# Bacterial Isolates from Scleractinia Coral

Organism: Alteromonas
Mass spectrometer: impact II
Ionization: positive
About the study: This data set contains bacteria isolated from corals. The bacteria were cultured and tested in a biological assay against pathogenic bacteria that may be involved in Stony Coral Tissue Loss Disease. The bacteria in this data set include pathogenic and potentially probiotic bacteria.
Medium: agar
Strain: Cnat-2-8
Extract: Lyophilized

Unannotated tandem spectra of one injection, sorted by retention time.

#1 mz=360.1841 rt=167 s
* 137.0232 <100>
* 194.0810 <62>
* 360.1832 <58>
* 72.0800 <7>
* 282.1801 <5>

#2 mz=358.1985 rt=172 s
* 137.0228 <100>
* 194.0813 <57>
* 86.0964 <8>

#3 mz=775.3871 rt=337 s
* 775.3864 <100>
* 438.1871 <67>
* 194.0813 <65>
* 282.1809 <42>
* 324.1911 <8>
* 366.2018 <5>

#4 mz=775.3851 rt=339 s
* 775.3852 <100>
* 194.0811 <93>
* 438.1880 <92>
* 282.1810 <65>
* 396.1774 <12>
* 324.1918 <11>
* 366.2036 <7>

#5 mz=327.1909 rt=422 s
* 168.1018 <100>
* 182.1179 <13>
* 126.0555 <11>
* 327.1918 <10>
* 86.0967 <5>

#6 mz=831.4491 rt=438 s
* 831.4471 <100>
* 438.1873 <71>
* 194.0809 <43>
* 282.1806 <41>
* 396.1774 <8>
* 324.1922 <7>
* 392.1824 <4>

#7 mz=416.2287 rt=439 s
* 137.0232 <100>
* 194.0811 <75>
* 348.2204 <28>
* 360.1844 <20>
* 416.2285 <18>
* 170.1538 <13>
* 282.1814 <7>
* 339.7072 <7>
* 397.2330 <7>
* 95.0852 <5>

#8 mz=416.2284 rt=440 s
* 137.0231 <100>
* 194.0811 <69>
* 348.2204 <40>
* 416.2277 <30>
* 360.1843 <29>
* 339.7064 <7>
* 302.1717 <6>
* 282.1813 <6>
* 95.0852 <5>
* 72.0802 <4>

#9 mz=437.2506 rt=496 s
* 137.0233 <100>
* 194.0812 <83>
* 369.2436 <34>
* 437.2531 <30>
* 360.1847 <21>
* 212.2014 <11>
* 302.1716 <10>
* 282.1806 <9>

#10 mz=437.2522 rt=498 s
* 137.0233 <100>
* 194.0812 <84>
* 437.2518 <35>
* 369.2436 <31>
* 360.1844 <26>
* 212.2006 <11>
* 282.1813 <9>

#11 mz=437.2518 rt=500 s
* 137.0233 <100>
* 194.0809 <72>
* 437.2518 <35>
* 369.2444 <30>
* 360.1845 <21>
* 212.2011 <11>
* 302.1716 <8>
* 368.2374 <6>

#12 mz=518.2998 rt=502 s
* 346.2852 <100>
* 263.2119 <54>
* 518.2978 <44>
* 152.1068 <28>
* 329.2589 <25>
* 246.1853 <13>
* 303.2435 <9>
* 364.2958 <9>
* 178.1225 <5>
* 122.0967 <4>

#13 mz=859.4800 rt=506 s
* 859.4799 <100>
* 438.1875 <84>
* 194.0813 <42>
* 282.1817 <41>
* 324.1920 <10>
* 396.1773 <9>
* 366.2050 <4>

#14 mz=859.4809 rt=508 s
* 859.4799 <100>
* 438.1868 <83>
* 282.1816 <40>
* 194.0809 <38>
* 396.1767 <11>
* 324.1926 <7>
* 366.2026 <4>

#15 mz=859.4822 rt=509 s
* 859.4791 <100>
* 438.1866 <90>
* 194.0812 <44>
* 282.1810 <42>
* 396.1780 <10>
* 324.1927 <8>
* 366.2042 <5>

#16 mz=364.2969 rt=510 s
* 364.2956 <100>
* 94.0648 <30>
* 220.1692 <26>
* 263.2120 <22>
* 286.2168 <5>

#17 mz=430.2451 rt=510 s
* 137.0231 <100>
* 194.0809 <73>
* 362.2359 <41>
* 430.2436 <33>
* 360.1841 <25>
* 198.1853 <13>
* 353.7226 <10>
* 282.1818 <7>
* 425.2641 <7>
* 302.1714 <6>

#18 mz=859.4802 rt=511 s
* 859.4788 <100>
* 438.1875 <83>
* 194.0811 <44>
* 282.1812 <44>
* 396.1767 <9>
* 324.1913 <7>
* 392.1805 <4>

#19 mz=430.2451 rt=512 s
* 137.0233 <100>
* 194.0811 <72>
* 362.2360 <40>
* 430.2432 <33>
* 360.1839 <27>
* 198.1855 <13>
* 353.7237 <8>
* 302.1704 <8>
* 282.1819 <6>
* 425.2641 <6>

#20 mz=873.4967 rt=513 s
* 438.1875 <100>
* 873.4940 <90>
* 282.1816 <51>
* 194.0812 <46>
* 871.4805 <29>
* 396.1769 <12>
* 324.1931 <9>
* 392.1813 <5>

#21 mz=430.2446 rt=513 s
* 137.0233 <100>
* 194.0812 <72>
* 362.2365 <41>
* 430.2437 <32>
* 360.1841 <26>
* 198.1854 <13>
* 282.1831 <7>
* 353.7239 <7>
* 302.1709 <6>
* 425.2658 <6>

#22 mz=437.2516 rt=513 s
* 137.0233 <100>
* 194.0813 <78>
* 369.2440 <31>
* 437.2523 <29>
* 360.1844 <27>
* 368.2355 <13>
* 212.2009 <9>
* 302.1713 <9>
* 282.1820 <7>

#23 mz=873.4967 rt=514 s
* 438.1876 <100>
* 873.4953 <79>
* 194.0814 <53>
* 282.1818 <49>
* 871.4789 <35>
* 396.1775 <13>
* 324.1916 <9>
* 366.2021 <4>

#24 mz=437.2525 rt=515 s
* 137.0230 <100>
* 194.0811 <74>
* 369.2432 <28>
* 437.2508 <25>
* 360.1836 <23>
* 368.2361 <12>
* 212.2012 <9>
* 302.1709 <8>
* 282.1805 <7>

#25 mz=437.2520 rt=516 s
* 137.0229 <100>
* 194.0809 <79>
* 437.2513 <29>
* 369.2430 <27>
* 360.1840 <21>
* 368.2358 <11>
* 212.2002 <10>
* 302.1700 <9>
* 282.1807 <7>
* 210.1853 <5>
* 285.1445 <4>

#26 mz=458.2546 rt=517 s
* 458.2531 <100>
* 137.0230 <91>
* 194.0811 <62>
* 450.2590 <41>
* 440.2427 <23>
* 360.1841 <16>
* 382.2512 <13>
* 238.2161 <7>
* 282.1806 <6>
* 72.0801 <4>

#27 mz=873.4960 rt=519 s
* 438.1879 <100>
* 873.4952 <87>
* 194.0811 <51>
* 282.1814 <50>
* 871.4805 <34>
* 396.1770 <14>
* 324.1924 <12>
* 366.2024 <5>

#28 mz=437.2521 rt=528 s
* 137.0232 <100>
* 194.0811 <78>
* 369.2437 <37>
* 437.2519 <34>
* 360.1841 <28>
* 368.2367 <15>
* 212.2011 <11>
* 302.1714 <9>
* 282.1817 <9>
* 146.1653 <4>

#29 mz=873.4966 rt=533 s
* 438.1870 <100>
* 873.4949 <95>
* 282.1812 <46>
* 194.0810 <46>
* 396.1768 <10>
* 324.1914 <10>
* 871.4796 <10>
* 366.2031 <5>
* 302.1707 <4>

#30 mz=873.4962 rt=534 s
* 438.1863 <100>
* 873.4931 <94>
* 282.1808 <43>
* 194.0808 <39>
* 396.1759 <11>
* 324.1917 <9>
* 871.4747 <9>
* 436.3158 <5>
* 366.2025 <5>

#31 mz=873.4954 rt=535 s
* 438.1865 <100>
* 873.4941 <70>
* 282.1809 <46>
* 194.0807 <43>
* 396.1761 <11>
* 324.1911 <8>
* 871.4784 <8>
* 265.1549 <6>
* 366.2022 <5>

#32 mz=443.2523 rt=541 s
* 137.0235 <100>
* 194.0813 <79>
* 443.2523 <30>
* 360.1836 <20>
* 375.2431 <20>
* 376.2510 <18>
* 224.2014 <9>
* 282.1815 <9>
* 226.2156 <5>
* 366.7318 <4>

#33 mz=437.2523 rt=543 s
* 137.0236 <100>
* 194.0815 <85>
* 369.2444 <52>
* 437.2527 <42>
* 360.1844 <34>
* 212.2013 <17>
* 360.6862 <13>
* 302.1717 <11>
* 282.1820 <10>
* 195.0847 <9>
* 138.0269 <8>
* 285.1452 <5>
* 265.1556 <5>
* 146.1655 <4>

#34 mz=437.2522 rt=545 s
* 137.0233 <100>
* 194.0810 <84>
* 369.2434 <57>
* 437.2513 <46>
* 360.1838 <38>
* 212.2006 <17>
* 360.6853 <15>
* 302.1707 <11>
* 282.1813 <11>
* 195.0843 <11>
* 138.0265 <9>
* 285.1444 <5>
* 265.1546 <5>
* 146.1649 <4>

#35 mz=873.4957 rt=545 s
* 438.1865 <100>
* 873.4952 <76>
* 282.1809 <34>
* 194.0808 <29>
* 439.1896 <22>
* 396.1759 <10>
* 324.1914 <8>
* 265.1548 <5>
* 436.3160 <4>
* 392.1806 <4>

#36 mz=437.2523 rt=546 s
* 137.0231 <100>
* 194.0809 <85>
* 369.2431 <58>
* 437.2512 <47>
* 360.1834 <40>
* 369.7446 <25>
* 212.2005 <17>
* 360.6849 <15>
* 302.1706 <11>
* 282.1810 <10>
* 195.0840 <10>
* 138.0263 <8>
* 285.1443 <5>
* 265.1541 <4>
* 361.2315 <4>
* 146.1650 <4>

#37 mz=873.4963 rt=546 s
* 438.1859 <100>
* 873.4944 <75>
* 282.1804 <34>
* 194.0807 <28>
* 439.1889 <22>
* 396.1752 <10>
* 324.1909 <7>
* 265.1541 <5>
* 436.3161 <4>
* 366.2021 <4>
* 392.1803 <4>

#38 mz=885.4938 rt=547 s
* 438.1861 <100>
* 885.4945 <72>
* 282.1804 <44>
* 194.0809 <41>
* 396.1758 <11>
* 324.1917 <9>

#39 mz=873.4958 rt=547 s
* 438.1873 <100>
* 873.4961 <63>
* 282.1813 <38>
* 194.0813 <31>
* 439.1904 <25>
* 396.1766 <12>
* 324.1917 <8>
* 265.1551 <6>
* 283.1845 <5>
* 436.3171 <5>
* 392.1823 <5>
* 366.2029 <4>

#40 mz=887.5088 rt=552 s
* 438.1877 <100>
* 887.5112 <68>
* 282.1814 <48>
* 194.0811 <47>
* 885.4963 <43>
* 396.1762 <10>
* 324.1924 <9>
* 265.1547 <7>
* 366.2027 <4>

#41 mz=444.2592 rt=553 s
* 137.0231 <100>
* 194.0809 <81>
* 376.2509 <28>
* 444.2586 <28>
* 360.1838 <23>
* 375.2436 <21>
* 282.1814 <9>
* 302.1712 <9>
* 226.2160 <8>
* 224.2009 <8>
* 366.7292 <5>
* 438.1856 <5>
* 367.7373 <5>

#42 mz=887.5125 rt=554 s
* 438.1868 <100>
* 887.5092 <59>
* 282.1809 <44>
* 885.4942 <42>
* 194.0810 <40>
* 396.1763 <12>
* 324.1914 <10>
* 265.1557 <6>
* 366.2013 <4>

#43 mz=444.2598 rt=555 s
* 137.0231 <100>
* 194.0810 <76>
* 376.2513 <27>
* 444.2586 <26>
* 375.2440 <24>
* 360.1839 <22>
* 224.2009 <10>
* 226.2167 <8>
* 282.1811 <8>
* 302.1716 <8>
* 438.1866 <5>
* 366.7306 <4>
* 367.7381 <4>

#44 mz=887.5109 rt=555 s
* 438.1867 <100>
* 887.5097 <52>
* 282.1811 <46>
* 885.4941 <45>
* 194.0814 <40>
* 396.1764 <11>
* 324.1917 <9>
* 265.1546 <7>
* 366.2020 <5>
* 392.1822 <4>

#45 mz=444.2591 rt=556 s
* 137.0232 <100>
* 194.0810 <81>
* 375.2439 <32>
* 360.1841 <26>
* 376.2511 <26>
* 444.2586 <26>
* 224.2010 <11>
* 302.1710 <9>
* 282.1813 <8>
* 226.2162 <7>
* 438.1872 <6>
* 366.7305 <6>
* 367.7376 <4>
* 146.1650 <4>

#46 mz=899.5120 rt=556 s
* 899.5111 <100>
* 438.1867 <90>
* 282.1811 <45>
* 194.0808 <39>
* 396.1768 <11>
* 324.1928 <9>
* 897.4959 <5>
* 366.2021 <5>
* 462.3329 <4>

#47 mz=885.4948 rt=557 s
* 438.1867 <100>
* 885.4938 <63>
* 282.1809 <42>
* 194.0809 <34>
* 396.1761 <10>
* 324.1918 <9>
* 265.1548 <7>
* 366.2025 <5>

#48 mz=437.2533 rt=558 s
* 137.0231 <100>
* 194.0810 <80>
* 369.2443 <38>
* 437.2510 <36>
* 360.1840 <24>
* 212.2001 <13>

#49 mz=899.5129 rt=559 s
* 899.5109 <100>
* 438.1873 <95>
* 282.1811 <47>
* 194.0812 <43>
* 396.1766 <10>
* 324.1920 <9>
* 392.1832 <5>
* 897.4921 <4>

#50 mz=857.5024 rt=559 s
* 857.5010 <100>
* 422.1910 <38>
* 438.1868 <35>
* 194.0807 <33>
* 855.4871 <25>
* 282.1816 <23>
* 308.1954 <6>
* 249.1596 <5>

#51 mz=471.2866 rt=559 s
* 137.0235 <100>
* 194.0816 <70>
* 464.2756 <40>
* 396.2676 <24>
* 360.1857 <16>
* 350.2686 <12>
* 266.2481 <9>
* 404.2661 <5>
